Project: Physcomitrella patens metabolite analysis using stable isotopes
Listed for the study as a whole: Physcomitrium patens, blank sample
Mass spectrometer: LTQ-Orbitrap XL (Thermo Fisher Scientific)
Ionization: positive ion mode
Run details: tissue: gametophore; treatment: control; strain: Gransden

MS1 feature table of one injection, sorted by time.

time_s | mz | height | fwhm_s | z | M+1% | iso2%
384 | 766.273 | 2.7e5 | 7 | - | - | -
384 | 608.240 | 2.5e5 | 7 | - | - | -
384 | 651.246 | 2.1e5 | 7 | - | - | -
384 | 229.130 | 1.9e5 | 9 | - | - | -
384 | 228.108 | 1.9e5 | 7 | - | - | -
384 | 249.037 | 1.6e5 | 7 | - | - | -
384 | 709.251 | 1.6e5 | 7 | - | - | -
384 | 263.087 | 1.3e5 | 20 | - | - | -
386 | 203.150 | 7.1e5 | 9 | 1 | 8 | -
386 | 1009.346 | 6.8e5 | 7 | 1 | 47 | -
386 | 550.234 | 6.2e5 | 7 | 1 | 22 | -
386 | 385.145 | 4.8e5 | 7 | - | - | -
386 | 164.092 | 4.5e5 | 9 | - | - | -
386 | 565.209 | 4.1e5 | 9 | 1 | 19 | -
386 | 811.272 | 3.7e5 | 7 | - | - | -
386 | 461.224 | 3.4e5 | 7 | - | - | -
386 | 121.072 | 3.1e5 | 11 | - | - | -
386 | 255.107 | 2.9e5 | 9 | - | - | -
386 | 259.081 | 2.8e5 | 14 | - | - | -
386 | 342.139 | 2.4e5 | 14 | - | - | -
386 | 638.250 | 2.0e5 | 7 | - | - | -
386 | 293.063 | 1.5e5 | 7 | - | - | -
386 | 488.169 | 1.4e5 | 9 | - | - | -
386 | 316.124 | 1.3e5 | 7 | - | - | -
386 | 580.208 | 1.3e5 | 7 | - | - | -
387 | 864.319 | 7.0e5 | 7 | - | - | -
387 | 483.157 | 6.8e5 | 7 | 1 | 17 | -
387 | 663.220 | 5.7e5 | 7 | - | - | -
387 | 1005.337 | 4.8e5 | 7 | 1 | 43 | -
387 | 885.249 | 2.9e5 | 9 | 1 | 24 | -
387 | 480.267 | 1.6e5 | 5 | - | - | -
389 | 321.104 | 5.5e5 | 9 | 1 | 11 | -
389 | 960.352 | 5.3e5 | 5 | 1 | 37 | -
389 | 476.198 | 5.1e5 | 7 | - | - | -
389 | 501.168 | 4.2e5 | 7 | 1 | 18 | -
389 | 184.072 | 2.9e5 | 7 | - | - | -
389 | 843.284 | 2.9e5 | 9 | - | - | -
389 | 503.209 | 2.9e5 | 7 | - | - | -
389 | 277.116 | 2.4e5 | 7 | - | - | -
389 | 382.117 | 2.2e5 | 7 | - | - | -
389 | 861.295 | 2.2e5 | 7 | - | - | -
389 | 446.187 | 1.6e5 | 9 | - | - | -
389 | 1065.313 | 1.6e5 | 22 | - | - | -
391 | 458.187 | 7.9e5 | 7 | 1 | 19 | -
391 | 723.196 | 4.6e5 | 24 | 1 | 28 | -
391 | 280.085 | 3.8e5 | 9 | - | - | -
391 | 241.103 | 3.7e5 | 9 | - | - | -
391 | 124.039 | 3.5e5 | 7 | - | - | -
391 | 1106.379 | 3.4e5 | 9 | 2 | 72 | -
391 | 490.177 | 2.8e5 | 9 | - | - | -
391 | 234.097 | 2.6e5 | 9 | - | - | -
391 | 296.134 | 2.3e5 | 12 | 1 | 9 | -
391 | 403.156 | 2.1e5 | 9 | - | - | -
391 | 276.111 | 2.0e5 | 5 | - | - | -
391 | 276.125 | 1.9e5 | 7 | - | - | -
391 | 276.128 | 1.6e5 | 7 | - | - | -
391 | 1114.893 | 1.3e5 | 7 | - | - | -
393 | 523.187 | 6.5e5 | 24 | 1 | 20 | -
393 | 289.092 | 5.9e5 | 17 | - | - | -
393 | 730.298 | 2.6e5 | 20 | 1 | 32 | -
393 | 307.102 | 1.8e5 | 16 | - | - | -
394 | 127.039 | 5.9e5 | 29 | 1 | 7 | -
394 | 1027.357 | 4.6e5 | 10 | 1 | 41 | 11
394 | 471.176 | 4.3e5 | 14 | 1 | 15 | -
394 | 220.064 | 4.0e5 | 10 | - | - | -
394 | 361.134 | 3.5e5 | 12 | 1 | 13 | -
394 | 343.117 | 2.5e5 | 15 | - | - | -
394 | 272.088 | 2.0e5 | 10 | - | - | -
394 | 1369.473 | 1.4e5 | 8 | 1 | 57 | 31
396 | 356.149 | 6.5e5 | 8 | 1 | 12 | -
396 | 197.063 | 2.6e5 | 8 | - | - | -
396 | 391.104 | 2.6e5 | 7 | - | - | -
398 | 624.133 | 6.6e5 | 7 | - | - | -
398 | 205.118 | 6.0e5 | 7 | - | - | -
398 | 196.068 | 2.6e5 | 15 | - | - | -
398 | 255.101 | 2.5e5 | 12 | - | - | -
398 | 255.098 | 2.3e5 | 7 | - | - | -
398 | 299.127 | 1.9e5 | 12 | - | - | -
398 | 415.120 | 1.6e5 | 8 | - | - | -
398 | 342.079 | 1.6e5 | 8 | - | - | -
398 | 268.096 | 1.5e5 | 7 | - | - | -
398 | 880.297 | 1.4e5 | 10 | 1 | 26 | -
398 | 196.057 | 1.4e5 | 14 | - | - | -
398 | 386.159 | 1.4e5 | 10 | - | - | -
399 | 436.178 | 8.6e5 | 7 | 1 | 12 | -
399 | 576.136 | 7.0e5 | 13 | 1 | 22 | 10
399 | 196.061 | 6.9e5 | 8 | 1 | 14 | 10
399 | 376.127 | 6.4e5 | 10 | 1 | 13 | -
399 | 583.238 | 5.0e5 | 8 | 1 | 19 | -
399 | 631.235 | 5.0e5 | 7 | 1 | 23 | -
399 | 733.237 | 3.8e5 | 7 | - | - | -
399 | 358.117 | 2.6e5 | 12 | - | - | -
399 | 918.252 | 2.5e5 | 10 | 1 | 32 | -
399 | 322.072 | 2.3e5 | 10 | - | - | -
399 | 391.138 | 2.1e5 | 8 | - | - | -
399 | 1092.380 | 2.0e5 | 7 | - | - | -
399 | 925.355 | 1.9e5 | 8 | 1 | 45 | -
399 | 1239.440 | 1.6e5 | 8 | 1 | 49 | 19
399 | 771.193 | 1.4e5 | 8 | - | - | -
399 | 778.295 | 1.3e5 | 7 | - | - | -
